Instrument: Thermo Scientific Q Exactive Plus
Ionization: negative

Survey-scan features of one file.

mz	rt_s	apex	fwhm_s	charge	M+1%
243.124	317	2.9e5	4	1	11
243.171	317	9.8e5	3	1	13
549.241	317	6.4e5	3	1	24
259.073	317	1.9e5	3	1	15
172.098	317	1.6e5	4	-	-
379.147	317	1.2e5	3	-	-
780.411	317	1.2e5	10	1	34
343.199	317	1.2e5	3	1	17
640.257	317	1.2e5	3	1	27
443.215	318	3.2e5	3	1	20
513.214	319	1.1e5	3	1	23
305.078	319	1.6e5	3	1	14
724.326	320	2.4e5	3	1	37
307.086	320	1.4e5	4	1	17
419.168	320	1.4e5	3	1	18
269.042	320	6.5e5	4	1	12
267.099	320	2.4e5	3	1	13
162.056	320	1.4e5	3	-	-
563.257	321	5.6e5	4	1	28
265.130	321	1.8e5	5	1	12
286.177	321	1.2e5	4	-	-
664.305	322	1.5e5	3	1	38
720.331	322	1.4e5	4	1	35
567.277	322	3.0e5	7	1	28
518.199	322	2.2e5	3	1	22
492.220	322	1.1e5	3	1	20
165.019	323	4.9e5	6	-	-
213.077	323	7.1e5	4	1	10
423.061	323	2.4e5	3	1	18
293.151	325	8.2e5	3	1	18
319.133	325	1.9e5	3	1	15
215.083	325	6.1e5	4	1	12
324.109	326	8.5e5	3	1	16
222.081	326	2.0e5	3	1	10
328.151	326	1.3e5	4	1	12
227.056	326	1.3e5	3	-	-
488.261	327	5.1e5	16	1	23
367.103	327	2.6e5	3	1	16
137.061	327	1.3e5	4	-	-
671.337	327	1.2e5	3	1	29
608.221	328	2.0e5	5	1	28
579.282	328	1.0e5	3	1	26
355.199	328	1.3e5	3	1	16
356.183	329	8.2e5	11	1	17
241.120	329	5.0e5	4	1	13
498.293	329	1.1e5	7	1	27
112.986	330	6.7e5	76	-	-
130.059	330	4.2e5	5	1	7
287.198	330	2.2e5	4	1	14
151.040	330	1.6e5	4	-	-
317.135	330	1.0e5	4	-	-
274.166	330	6.6e5	3	1	15
337.162	330	1.5e5	4	1	17
569.115	330	1.3e5	3	1	22
298.141	332	8.9e5	3	1	13
468.220	332	8.3e5	7	1	19
630.256	332	6.1e5	3	1	28
131.071	332	3.4e5	7	1	6
665.243	332	2.3e5	3	1	28
425.143	332	1.9e5	3	1	18
219.052	332	1.7e5	4	-	-
318.110	332	1.5e5	4	1	15
811.480	332	1.4e5	4	1	37
332.125	332	2.1e5	3	1	15
344.183	332	2.0e5	3	1	17
409.198	332	1.1e5	4	1	20
259.073	333	2.8e5	3	1	15
263.140	333	2.4e5	3	1	14
619.283	334	2.3e5	11	-	-
404.146	334	1.7e5	4	1	31
723.248	334	1.1e5	4	1	33
330.110	334	1.1e5	4	1	21
159.066	334	1.1e6	5	1	7
358.162	335	3.7e5	4	1	17
509.094	335	1.1e5	4	1	27
331.131	335	4.4e5	3	1	13
243.124	335	3.0e5	4	1	15
314.115	335	2.4e5	3	1	19
316.188	336	2.2e5	4	1	14
665.289	336	1.1e5	4	1	33
286.178	336	9.9e4	5	-	-
267.129	337	2.3e5	4	-	-
207.070	337	2.3e5	8	1	10
313.057	337	1.6e5	4	1	15
148.077	337	1.9e5	3	1	9
262.128	337	1.4e5	26	-	-
563.257	338	6.8e5	3	1	26
358.199	338	1.1e5	6	1	12
351.156	338	6.7e5	3	1	18
236.093	338	2.5e5	4	1	15
203.093	338	1.5e5	4	1	11
261.088	339	2.2e5	7	1	15
179.119	339	1.4e5	3	-	-
94.030	339	1.1e5	3	-	-
391.209	339	3.8e5	4	1	16
211.061	339	1.8e5	3	1	15
328.188	339	1.8e5	3	1	16
422.215	339	1.6e5	5	1	13
261.125	340	8.5e5	29	-	-
359.219	340	8.3e5	5	1	19
211.025	340	2.5e5	3	1	11
321.146	340	2.2e5	3	1	17
624.252	340	1.2e5	7	1	27
391.118	340	1.0e5	3	-	-
364.173	341	4.5e5	4	1	15
389.193	341	1.6e5	4	1	19
233.007	341	1.5e5	4	-	-
488.179	341	9.9e4	4	1	35
89.025	342	9.8e5	174	-	-
357.121	342	4.0e5	3	1	19
506.236	342	2.8e5	6	1	25
531.231	342	2.7e5	4	1	23
391.137	342	1.7e5	3	-	-
275.104	342	1.0e5	5	1	16
353.146	342	5.1e5	3	1	17
243.172	343	1.1e6	3	1	12
300.193	343	1.5e5	4	-	-
178.051	343	9.9e4	4	-	-
460.194	343	2.7e5	4	1	19
295.112	343	1.0e5	3	1	17
440.183	344	2.8e5	3	1	24
179.035	344	2.3e5	4	1	10
201.113	344	1.2e5	4	-	-
375.214	345	6.8e5	8	1	18
275.144	345	1.0e5	3	-	-
327.145	345	1.9e5	3	1	18
281.140	345	1.6e5	3	1	18
407.113	345	1.4e5	8	1	18
355.151	345	1.3e5	3	-	-
287.198	346	1.7e5	4	1	16
259.119	346	1.0e5	6	1	15
356.146	347	3.1e5	3	1	14
367.104	347	3.7e5	3	1	17
241.120	348	1.6e5	3	1	12
457.115	348	2.0e5	3	1	19
733.399	348	1.2e5	5	1	42
344.183	349	1.4e5	4	1	15
593.151	349	1.6e5	3	1	32
285.146	350	1.6e5	4	1	14
353.088	350	1.5e5	3	-	-
279.109	350	6.0e5	3	1	10
359.219	350	4.7e5	6	1	19
332.126	350	3.1e5	4	1	16
363.120	350	2.4e5	3	1	16
309.156	350	1.8e5	5	1	16
304.104	351	1.8e5	4	-	-
274.166	351	7.5e5	4	1	13
337.162	351	1.0e5	4	1	15
227.129	352	1.3e5	4	1	13
331.151	353	2.5e5	3	1	13
340.188	353	2.1e5	6	1	18
225.041	353	1.2e5	3	-	-
172.098	354	3.7e5	5	1	9
423.178	354	2.2e5	9	1	22
209.046	354	1.2e5	3	-	-
506.236	354	1.0e6	3	1	21
504.178	354	9.5e5	3	1	29
307.086	354	4.5e5	4	1	13
419.204	354	2.0e5	9	1	20
345.102	354	1.6e5	4	1	18
607.284	354	1.3e5	5	1	27
512.225	355	1.5e5	4	1	26
438.127	355	3.0e5	3	1	20
375.131	355	2.4e5	3	1	19
341.068	355	1.9e5	3	-	-
255.089	355	1.5e5	3	1	13
345.203	355	1.0e5	4	1	16
204.070	356	3.8e5	4	1	10
519.267	357	1.2e5	3	1	20
364.173	358	6.7e5	3	1	16
391.209	358	5.5e5	3	1	18
603.361	358	1.6e5	2	1	34
302.151	358	1.5e5	3	1	16
323.159	358	1.3e5	3	1	13
720.331	358	4.8e5	3	1	35
446.188	359	1.1e5	3	1	26
461.167	359	1.2e5	3	1	24
261.135	359	1.1e5	3	-	-
328.188	359	1.0e6	3	1	16
220.062	359	1.9e5	3	1	14
391.184	359	1.2e5	3	-	-
348.167	360	9.1e5	3	1	16
331.177	360	3.6e5	4	1	16
232.059	360	1.8e5	7	2	23
327.135	360	1.5e5	3	1	24
370.187	360	1.3e5	3	1	22
502.277	360	1.1e5	21	1	28
211.061	360	1.0e5	4	-	-
353.158	360	1.0e5	4	-	-
855.921	360	3.4e5	2	2	86
427.192	360	1.7e5	3	1	22
316.119	360	1.1e5	3	1	25
243.172	361	9.8e5	3	1	14
361.198	361	2.8e5	3	1	16
267.088	361	2.5e5	3	1	12
205.108	361	1.2e5	8	-	-
243.081	362	6.5e5	3	1	11
315.193	362	3.3e5	7	1	15
427.234	362	1.7e5	3	1	25
345.102	362	1.2e5	3	1	25
